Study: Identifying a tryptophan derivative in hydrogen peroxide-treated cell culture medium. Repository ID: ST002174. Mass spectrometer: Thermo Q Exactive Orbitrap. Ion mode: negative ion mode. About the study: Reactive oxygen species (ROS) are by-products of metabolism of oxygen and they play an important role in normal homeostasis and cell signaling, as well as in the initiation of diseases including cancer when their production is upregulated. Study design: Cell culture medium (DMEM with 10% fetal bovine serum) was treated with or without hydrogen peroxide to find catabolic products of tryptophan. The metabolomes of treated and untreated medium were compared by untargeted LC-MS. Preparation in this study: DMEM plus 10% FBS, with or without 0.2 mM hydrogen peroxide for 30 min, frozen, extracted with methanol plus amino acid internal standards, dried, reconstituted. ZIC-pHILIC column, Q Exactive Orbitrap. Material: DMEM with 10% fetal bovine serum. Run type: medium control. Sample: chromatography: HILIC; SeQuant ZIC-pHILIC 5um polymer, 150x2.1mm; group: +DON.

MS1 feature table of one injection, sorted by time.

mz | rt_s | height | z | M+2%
283.2645 | 1691 | 2.2e4 | - | -
114.9354 | 1693 | 7.6e4 | - | -
174.9541 | 1696 | 3.8e4 | - | -
93.0179 | 1701 | 7.0e4 | - | -
174.9541 | 1702 | 3.3e4 | - | -
91.0051 | 1704 | 2.9e4 | - | -
174.9541 | 1712 | 3.4e4 | - | -
98.9658 | 1712 | 3.3e4 | - | -
94.9633 | 1713 | 3.6e4 | - | -
93.0178 | 1716 | 6.2e4 | - | -
174.9542 | 1719 | 3.0e4 | - | -
93.0179 | 1722 | 6.4e4 | - | -
98.0237 | 1727 | 5.4e4 | - | -
174.9541 | 1740 | 3.4e4 | - | -
114.9359 | 1744 | 6.6e4 | - | -
93.0179 | 1745 | 6.9e4 | - | -
114.9356 | 1760 | 6.7e4 | - | -
84.0080 | 1774 | 8.1e4 | - | -
114.9366 | 1774 | 4.9e4 | - | -
114.9362 | 1776 | 6.4e4 | - | -
94.9632 | 1780 | 4.1e4 | - | -
91.0055 | 1780 | 2.5e4 | - | -
93.0179 | 1784 | 6.5e4 | - | -
84.0080 | 1790 | 7.3e4 | - | -
